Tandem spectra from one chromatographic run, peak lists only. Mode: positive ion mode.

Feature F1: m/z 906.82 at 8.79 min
158.96, 195; 226.95, 999; 227.00, 130; 294.94, 290; 362.93, 393; 430.91, 128; 430.93, 144; 431.91, 149; 662.75, 123; 903.13, 211

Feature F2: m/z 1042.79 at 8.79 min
133.65, 162; 140.84, 174; 158.96, 315; 226.95, 999; 362.86, 204; 362.92, 261; 430.92, 357; 498.89, 321; 685.45, 183; 975.42, 150

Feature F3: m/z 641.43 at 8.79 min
112.32, 341; 162.94, 323; 216.92, 300; 226.95, 335; 476.40, 335; 607.89, 335; 621.38, 323; 639.09, 335; 641.44, 999; 641.56, 364

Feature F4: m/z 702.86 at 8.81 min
52.68, 113; 86.83, 111; 86.97, 113; 133.09, 115; 158.96, 559; 214.45, 125; 226.95, 999; 430.91, 125; 699.00, 148; 700.48, 142

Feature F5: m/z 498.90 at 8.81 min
75.05, 241; 158.96, 999; 184.89, 221; 205.11, 241; 210.08, 212; 226.95, 526; 228.00, 246; 345.13, 266; 362.89, 221; 432.33, 246

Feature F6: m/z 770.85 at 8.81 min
78.30, 186; 118.46, 177; 158.96, 345; 226.95, 999; 227.95, 183; 362.92, 457; 362.98, 177; 610.41, 195; 637.38, 168; 734.93, 177

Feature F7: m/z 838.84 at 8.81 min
158.96, 346; 206.31, 160; 226.95, 999; 227.00, 270; 227.95, 215; 362.92, 458; 402.43, 165; 430.92, 270; 430.97, 238; 838.59, 193

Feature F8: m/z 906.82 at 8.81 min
158.96, 219; 205.02, 105; 226.95, 999; 294.94, 114; 362.93, 184; 430.91, 224; 601.55, 103; 771.48, 93; 801.77, 91; 840.54, 95

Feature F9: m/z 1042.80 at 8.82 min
158.96, 247; 213.20, 220; 223.13, 252; 226.95, 999; 311.82, 293; 362.92, 674; 362.96, 362; 430.92, 504; 498.90, 280; 665.99, 243

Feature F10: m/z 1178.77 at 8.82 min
226.95, 999; 227.95, 787; 362.94, 406; 363.93, 325; 430.90, 481; 566.90, 412; 567.34, 312; 654.32, 325; 724.38, 375; 998.30, 325

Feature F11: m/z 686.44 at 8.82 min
105.83, 477; 121.09, 540; 121.10, 558; 226.95, 999; 330.35, 486; 359.05, 621; 478.86, 549; 643.10, 486; 684.65, 576; 686.45, 819

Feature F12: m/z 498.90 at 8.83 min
138.39, 144; 158.96, 999; 184.89, 202; 214.96, 138; 226.95, 285; 261.15, 153; 280.14, 172; 431.07, 147; 496.32, 208; 497.33, 178

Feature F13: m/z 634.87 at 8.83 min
102.37, 197; 158.96, 790; 181.02, 201; 202.32, 217; 226.95, 999; 609.08, 209; 631.38, 209; 631.54, 280; 632.44, 213; 633.15, 821

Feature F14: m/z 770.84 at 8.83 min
59.30, 130; 90.98, 121; 158.96, 442; 193.01, 123; 226.95, 999; 292.13, 114; 298.91, 128; 309.15, 143; 362.93, 280; 430.91, 136

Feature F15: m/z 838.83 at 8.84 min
136.76, 86; 158.96, 261; 226.95, 999; 294.94, 137; 362.92, 231; 363.92, 106; 430.91, 210; 431.34, 99; 498.90, 106; 771.27, 92

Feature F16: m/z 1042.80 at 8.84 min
135.12, 246; 158.96, 424; 226.95, 999; 267.57, 206; 294.93, 206; 362.93, 916; 430.91, 781; 431.36, 274; 498.88, 274; 955.54, 210

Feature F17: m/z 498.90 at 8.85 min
120.54, 303; 158.96, 999; 159.97, 324; 165.09, 234; 184.89, 335; 210.33, 239; 226.96, 622; 321.88, 244; 496.33, 308; 496.84, 244

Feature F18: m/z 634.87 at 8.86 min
46.29, 135; 66.81, 131; 118.48, 152; 144.07, 128; 158.96, 527; 207.08, 131; 226.95, 999; 226.99, 148; 590.40, 128; 601.89, 145

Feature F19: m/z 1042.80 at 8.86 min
158.97, 240; 216.94, 200; 226.95, 999; 226.98, 254; 298.92, 308; 362.92, 548; 430.91, 523; 498.90, 247; 566.88, 218; 702.88, 301

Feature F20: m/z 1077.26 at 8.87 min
158.91, 999; 158.96, 657; 161.29, 671; 174.94, 739; 228.97, 671; 328.97, 671; 455.99, 794; 470.84, 671; 634.88, 917; 1077.28, 958

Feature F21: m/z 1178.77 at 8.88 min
226.95, 999; 227.95, 360; 362.92, 430; 430.91, 470; 498.89, 395; 566.89, 366; 634.88, 372; 709.06, 343; 911.67, 331; 1144.44, 337

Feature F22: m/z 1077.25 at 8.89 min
120.99, 461; 158.96, 643; 207.34, 509; 264.93, 461; 354.91, 471; 362.92, 855; 430.90, 643; 496.83, 451; 532.96, 528; 1077.28, 999

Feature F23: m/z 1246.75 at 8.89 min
158.96, 359; 169.23, 305; 193.09, 305; 226.95, 999; 362.93, 407; 430.91, 544; 443.34, 305; 524.86, 347; 566.88, 413; 770.86, 443

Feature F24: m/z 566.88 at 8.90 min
67.36, 129; 115.36, 148; 158.96, 999; 184.89, 129; 207.07, 132; 226.95, 757; 298.91, 155; 380.89, 169; 564.37, 179; 564.63, 163

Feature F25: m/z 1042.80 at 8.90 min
59.21, 227; 100.70, 175; 136.05, 175; 213.12, 172; 226.95, 999; 258.90, 159; 305.13, 165; 362.93, 285; 430.91, 367; 498.90, 331

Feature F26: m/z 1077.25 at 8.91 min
226.95, 999; 309.02, 281; 430.92, 378; 445.93, 254; 501.38, 270; 639.51, 286; 678.78, 275; 770.90, 254; 1077.25, 416; 1077.61, 421

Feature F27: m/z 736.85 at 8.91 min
158.97, 260; 226.95, 999; 263.14, 260; 329.24, 220; 427.34, 233; 504.31, 291; 660.03, 220; 697.46, 229; 734.44, 242; 736.98, 260

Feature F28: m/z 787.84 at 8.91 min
107.97, 335; 164.09, 407; 174.93, 329; 226.95, 999; 332.55, 377; 785.47, 425; 785.53, 365; 785.64, 329; 785.69, 335; 787.56, 395

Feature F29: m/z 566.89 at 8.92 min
65.76, 185; 90.98, 420; 97.09, 188; 158.96, 999; 162.94, 410; 226.95, 774; 313.30, 168; 430.28, 175; 545.35, 168; 564.38, 178

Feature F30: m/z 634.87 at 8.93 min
53.48, 141; 69.80, 136; 158.96, 999; 159.97, 230; 162.95, 136; 226.95, 561; 228.95, 136; 362.92, 146; 574.38, 143; 631.88, 151

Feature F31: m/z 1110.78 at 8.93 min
104.30, 240; 192.94, 215; 218.93, 223; 226.95, 812; 226.98, 309; 296.95, 207; 362.92, 755; 430.92, 999; 498.88, 309; 655.79, 219

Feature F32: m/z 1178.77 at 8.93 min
158.96, 324; 226.95, 999; 294.93, 398; 362.93, 298; 430.92, 735; 485.28, 225; 566.89, 398; 568.91, 246; 844.76, 238; 891.62, 246

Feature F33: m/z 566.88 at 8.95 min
61.55, 240; 79.10, 231; 137.05, 195; 147.31, 199; 158.96, 898; 160.96, 211; 226.95, 999; 494.80, 219; 528.79, 215; 565.35, 272

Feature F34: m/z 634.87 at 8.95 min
67.58, 132; 109.10, 137; 158.96, 557; 226.95, 999; 252.97, 127; 281.00, 145; 329.49, 132; 332.12, 140; 565.11, 155; 598.90, 137

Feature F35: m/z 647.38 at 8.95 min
117.09, 426; 226.95, 380; 583.53, 449; 624.06, 403; 633.91, 542; 643.42, 403; 644.39, 410; 645.45, 403; 645.50, 999; 647.52, 496

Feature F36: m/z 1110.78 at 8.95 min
158.97, 605; 200.25, 335; 226.95, 999; 362.93, 638; 430.92, 683; 432.91, 335; 465.22, 532; 498.89, 453; 500.94, 348; 640.84, 329

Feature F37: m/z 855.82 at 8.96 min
107.96, 409; 226.95, 999; 311.93, 669; 329.24, 669; 330.26, 433; 362.92, 496; 427.10, 425; 592.83, 496; 752.70, 425; 767.67, 425

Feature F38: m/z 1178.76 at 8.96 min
55.92, 130; 72.49, 118; 86.82, 123; 226.95, 999; 294.94, 123; 362.92, 153; 430.92, 341; 498.89, 198; 566.91, 173; 771.15, 128

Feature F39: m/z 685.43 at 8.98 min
226.94, 145; 242.93, 133; 343.02, 150; 366.90, 135; 420.86, 130; 683.45, 208; 683.64, 218; 685.43, 999; 685.54, 193; 685.58, 248

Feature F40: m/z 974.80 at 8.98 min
67.75, 157; 158.96, 206; 226.95, 999; 227.95, 221; 294.94, 178; 362.92, 311; 430.91, 507; 475.25, 142; 498.89, 448; 499.91, 165

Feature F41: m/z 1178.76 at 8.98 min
226.95, 999; 227.96, 199; 294.94, 214; 362.93, 299; 430.91, 169; 498.89, 211; 498.90, 178; 566.89, 266; 596.94, 205; 634.85, 223

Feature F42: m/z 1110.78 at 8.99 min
158.96, 307; 159.98, 191; 226.95, 999; 309.55, 191; 362.91, 388; 419.38, 198; 430.91, 558; 498.89, 251; 566.86, 184; 566.89, 208

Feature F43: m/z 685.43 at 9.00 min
158.97, 209; 226.96, 271; 230.93, 159; 300.10, 171; 641.07, 200; 683.60, 224; 683.64, 180; 685.36, 168; 685.43, 999; 685.64, 206

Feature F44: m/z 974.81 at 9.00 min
158.96, 309; 226.95, 999; 228.96, 145; 294.93, 227; 320.85, 142; 362.92, 509; 430.91, 361; 498.89, 208; 566.89, 153; 720.82, 161

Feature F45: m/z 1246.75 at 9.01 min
135.00, 353; 226.95, 524; 362.93, 999; 364.92, 335; 430.90, 366; 432.92, 384; 498.90, 439; 566.89, 597; 634.88, 457; 933.11, 317

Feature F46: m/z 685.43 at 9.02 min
123.04, 133; 156.07, 157; 158.96, 168; 358.23, 140; 541.33, 135; 613.93, 157; 674.78, 142; 683.63, 228; 685.43, 999; 685.68, 157

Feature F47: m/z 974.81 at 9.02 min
158.96, 302; 226.95, 999; 227.96, 172; 329.23, 166; 357.77, 174; 362.93, 336; 430.91, 469; 498.89, 300; 832.77, 164; 933.25, 156

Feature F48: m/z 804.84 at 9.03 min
71.45, 228; 90.98, 220; 158.97, 224; 175.95, 204; 226.95, 999; 309.22, 228; 362.93, 208; 373.48, 208; 784.88, 200; 803.23, 252

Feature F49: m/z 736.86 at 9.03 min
158.96, 491; 171.42, 320; 193.61, 417; 226.95, 999; 294.94, 303; 397.23, 308; 510.79, 354; 525.27, 320; 716.50, 331; 734.53, 348

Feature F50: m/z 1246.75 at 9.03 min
158.96, 345; 226.95, 999; 362.93, 650; 430.91, 336; 430.91, 504; 566.89, 265; 566.90, 354; 566.96, 323; 634.87, 256; 702.86, 354

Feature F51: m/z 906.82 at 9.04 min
158.96, 458; 226.95, 999; 227.95, 159; 293.74, 98; 362.92, 332; 430.91, 361; 498.89, 154; 498.92, 96; 706.85, 130; 769.64, 106

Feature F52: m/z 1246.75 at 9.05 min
158.96, 438; 226.95, 999; 267.10, 364; 277.15, 333; 294.93, 426; 362.92, 801; 430.91, 579; 498.90, 395; 566.89, 808; 634.87, 500

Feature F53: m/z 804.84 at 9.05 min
90.98, 231; 135.00, 323; 158.96, 370; 226.95, 999; 281.27, 217; 298.92, 206; 329.24, 366; 362.91, 228; 434.89, 203; 784.54, 217

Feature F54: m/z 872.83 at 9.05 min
135.03, 253; 158.96, 550; 226.95, 999; 263.16, 241; 329.24, 257; 362.93, 371; 430.90, 387; 430.94, 245; 465.21, 432; 566.88, 253

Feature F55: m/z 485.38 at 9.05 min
96.78, 288; 158.96, 259; 165.09, 241; 222.71, 229; 415.18, 229; 429.29, 282; 483.25, 247; 485.12, 241; 485.38, 999; 485.44, 229

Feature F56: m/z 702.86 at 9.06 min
46.47, 78; 58.40, 71; 90.98, 103; 158.97, 701; 184.98, 86; 226.95, 999; 227.95, 121; 228.95, 101; 670.47, 95; 699.64, 73

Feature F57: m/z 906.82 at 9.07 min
158.96, 305; 197.07, 110; 226.95, 999; 226.99, 126; 244.94, 110; 329.24, 110; 362.93, 296; 430.91, 134; 498.89, 150; 566.87, 158

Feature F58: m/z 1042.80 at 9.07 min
156.66, 169; 158.96, 154; 226.95, 999; 329.24, 154; 362.92, 224; 364.93, 178; 430.92, 438; 498.90, 214; 566.90, 190; 634.89, 154

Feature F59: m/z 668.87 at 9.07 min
158.96, 438; 226.95, 999; 271.91, 278; 304.86, 283; 311.29, 523; 329.24, 908; 330.25, 347; 362.93, 427; 397.24, 278; 634.94, 347

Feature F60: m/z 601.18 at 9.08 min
158.97, 919; 179.07, 468; 226.95, 951; 230.94, 468; 287.00, 428; 329.24, 999; 330.25, 523; 469.35, 531; 599.51, 404; 601.41, 420

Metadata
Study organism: Actinomyces
Instrument: maXis
Data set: ICBG Stuffs Upload
